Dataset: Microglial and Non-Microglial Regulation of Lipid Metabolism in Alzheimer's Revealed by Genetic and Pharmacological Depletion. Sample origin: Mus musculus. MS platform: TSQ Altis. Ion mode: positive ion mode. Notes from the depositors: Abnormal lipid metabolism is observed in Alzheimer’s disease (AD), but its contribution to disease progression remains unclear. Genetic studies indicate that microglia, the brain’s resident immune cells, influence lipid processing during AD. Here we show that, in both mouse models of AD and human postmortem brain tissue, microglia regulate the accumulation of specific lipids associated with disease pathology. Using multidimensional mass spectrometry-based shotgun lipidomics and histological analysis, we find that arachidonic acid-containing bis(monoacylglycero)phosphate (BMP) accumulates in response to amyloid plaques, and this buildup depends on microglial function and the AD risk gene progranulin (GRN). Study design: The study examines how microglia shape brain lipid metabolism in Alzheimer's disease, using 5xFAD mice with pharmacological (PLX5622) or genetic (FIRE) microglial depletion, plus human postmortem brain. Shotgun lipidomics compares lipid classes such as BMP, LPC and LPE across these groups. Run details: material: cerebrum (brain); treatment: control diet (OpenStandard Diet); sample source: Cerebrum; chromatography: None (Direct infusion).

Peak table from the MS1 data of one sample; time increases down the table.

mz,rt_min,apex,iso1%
979.3,0.12,1.9e5,-
917.3,0.15,1.8e5,-
665.9,0.18,1.5e5,-
976.7,0.18,1.5e5,-
862.1,0.18,1.3e5,-
560.6,0.22,1.6e5,-
685.9,0.23,1.8e5,-
873.2,0.23,1.8e5,-
571.1,0.25,1.9e5,-
563.7,0.25,1.9e5,-
697.2,0.27,1.8e5,-
705.8,0.27,1.7e5,-
649.9,0.27,1.7e5,-
893.8,0.28,1.7e5,-
839.0,0.32,1.5e5,-
827.1,0.32,1.4e5,-
873.9,0.33,1.8e5,-
946.0,0.35,1.6e5,-
665.0,0.35,1.6e5,-
504.2,0.35,1.3e5,-
897.2,0.35,1.0e5,-
828.3,0.38,1.9e5,-
979.2,0.40,1.3e5,-
880.9,0.43,1.9e5,-
868.1,0.43,1.5e5,-
534.5,0.45,1.9e5,-
953.1,0.47,1.3e5,-
591.8,0.50,1.8e5,-
642.1,0.50,1.6e5,-
650.3,0.52,1.8e5,-
976.9,0.52,1.7e5,-
999.5,0.52,1.7e5,-
542.0,0.52,1.5e5,-
606.5,0.53,1.8e5,-
854.0,0.55,1.5e5,-
544.0,0.55,1.4e5,-
619.8,0.58,1.8e5,-
907.5,0.60,1.8e5,-
667.0,0.63,1.9e5,-
948.3,0.63,1.9e5,-
686.2,0.63,1.8e5,-
714.3,0.63,1.7e5,-
837.4,0.65,1.5e5,-
666.0,0.67,1.9e5,-
935.3,0.67,1.8e5,-
554.8,0.67,1.8e5,-
921.2,0.68,1.5e5,-
542.3,0.68,1.4e5,-
590.1,0.70,1.9e5,-
512.9,0.70,1.7e5,-
623.9,0.70,1.7e5,-
610.7,0.70,1.6e5,-
596.1,0.70,1.4e5,-
720.2,0.72,1.8e5,-
876.9,0.72,1.8e5,-
606.2,0.72,1.7e5,-
942.3,0.72,1.7e5,-
594.1,0.72,1.4e5,-
923.0,0.73,1.7e5,-
728.2,0.75,1.7e5,-
556.3,0.75,1.6e5,-
663.0,0.77,1.8e5,-
677.9,0.78,1.9e5,-
898.1,0.78,1.8e5,-
917.0,0.78,1.8e5,-
971.2,0.78,1.8e5,-
514.5,0.78,1.6e5,-
523.2,0.80,1.9e5,-
672.0,0.80,1.8e5,-
608.6,0.80,1.6e5,-
891.9,0.82,1.8e5,-
665.6,0.85,1.8e5,-
552.1,0.85,1.6e5,-
624.7,0.85,1.3e5,-
500.4,0.85,1.1e5,-
878.3,0.87,1.8e5,-
513.7,0.87,1.8e5,-
523.1,0.87,1.4e5,-
974.2,0.89,1.9e5,-
580.2,0.89,1.8e5,-
550.7,0.89,1.5e5,-
961.6,0.90,1.7e5,-
920.1,0.90,1.6e5,-
845.2,0.90,1.6e5,-
642.3,0.90,1.5e5,-
640.0,0.90,1.3e5,-
557.7,0.92,1.8e5,-
610.4,0.92,1.8e5,-
541.1,0.92,1.7e5,-
697.9,0.92,1.3e5,-
904.2,0.94,1.8e5,-
590.4,0.94,1.6e5,-
706.1,0.94,1.5e5,-
932.3,0.94,1.5e5,-
650.5,0.95,1.8e5,-
983.1,0.95,1.8e5,-
554.8,0.97,1.9e5,-
908.2,0.97,1.8e5,-
558.9,0.97,1.6e5,-
699.0,0.99,1.0e5,-
964.4,1.00,1.8e5,-
947.3,5.02,1.5e5,-
963.4,5.04,1.5e5,-
902.1,5.05,1.9e5,-
950.4,5.05,1.8e5,-
924.2,5.05,1.7e5,-
667.0,5.05,1.6e5,-
879.2,5.06,1.7e5,-
984.3,5.06,1.7e5,-
956.4,5.06,1.6e5,-
844.9,5.08,1.8e5,-
642.3,5.08,1.2e5,-
991.1,5.09,1.9e5,-
916.3,5.09,1.5e5,-
980.1,5.10,1.8e5,-
668.4,5.10,1.8e5,-
993.3,5.10,1.6e5,-
852.2,5.12,1.9e5,-
628.0,5.16,1.8e5,-
857.1,5.16,1.7e5,-
988.1,5.17,1.8e5,-
607.1,5.17,1.7e5,-
608.7,5.18,1.3e5,-
901.0,5.21,1.9e5,-
907.0,5.21,1.8e5,-
649.8,5.21,1.6e5,-
643.8,5.22,1.8e5,-
864.9,5.24,1.9e5,-
904.1,5.24,1.7e5,-
922.2,5.24,1.4e5,-
686.0,5.26,1.8e5,-
652.9,5.28,1.8e5,-
713.2,5.29,1.7e5,-
672.0,5.29,1.7e5,-
975.8,5.30,1.9e5,-
642.0,5.33,1.8e5,-
950.0,5.34,1.6e5,91
948.0,5.34,1.6e5,-
872.1,5.34,1.2e5,-
636.2,5.36,1.7e5,-
699.2,5.36,1.4e5,-
701.2,5.36,1.3e5,-
655.4,5.38,1.8e5,-
956.9,5.38,1.8e5,-
997.2,5.38,1.7e5,-
992.3,5.38,1.7e5,-
936.3,5.38,1.6e5,-
678.0,5.40,1.9e5,-
622.1,5.40,1.8e5,-
666.1,5.40,1.4e5,-
923.2,5.41,1.5e5,-
991.0,5.44,1.8e5,-
964.0,5.45,1.9e5,95
925.8,5.45,1.9e5,-
643.8,5.45,1.8e5,-
649.2,5.45,1.7e5,-
712.1,5.46,1.9e5,-
989.7,5.46,1.9e5,-
923.9,5.46,1.7e5,-
977.5,5.46,1.7e5,-
879.1,5.46,1.6e5,-
905.0,5.46,1.5e5,-
874.2,5.46,1.2e5,-
667.0,5.48,1.9e5,-
993.1,5.48,1.5e5,-
627.8,5.48,1.2e5,-
618.3,5.49,1.8e5,-
899.0,5.49,1.5e5,-
655.0,5.49,1.3e5,-
611.1,5.52,1.8e5,-
825.1,5.52,1.5e5,-
666.5,5.53,1.9e5,-
895.3,5.53,1.8e5,-
932.3,5.53,1.8e5,-
826.1,5.54,1.8e5,-
990.5,5.54,1.8e5,-
638.2,5.56,1.6e5,-
656.1,5.56,1.4e5,-
957.9,5.57,1.9e5,-
997.6,5.57,1.7e5,-
876.9,5.58,1.5e5,-
912.1,5.58,1.4e5,-
609.0,5.58,1.4e5,-
968.5,5.60,1.8e5,-
989.9,5.60,1.7e5,-
924.2,5.61,1.8e5,81
880.3,5.61,1.8e5,-
650.2,5.62,1.5e5,-
963.4,5.64,1.8e5,-
954.6,5.64,1.8e5,-
999.3,5.64,1.8e5,-
991.8,5.64,1.7e5,-
923.2,5.64,1.7e5,-
643.0,5.65,1.7e5,-
947.3,5.65,1.5e5,-
690.2,5.66,1.6e5,-
864.2,5.66,1.4e5,-
636.7,5.69,1.7e5,-
698.8,5.70,1.8e5,-
661.1,5.72,1.8e5,-
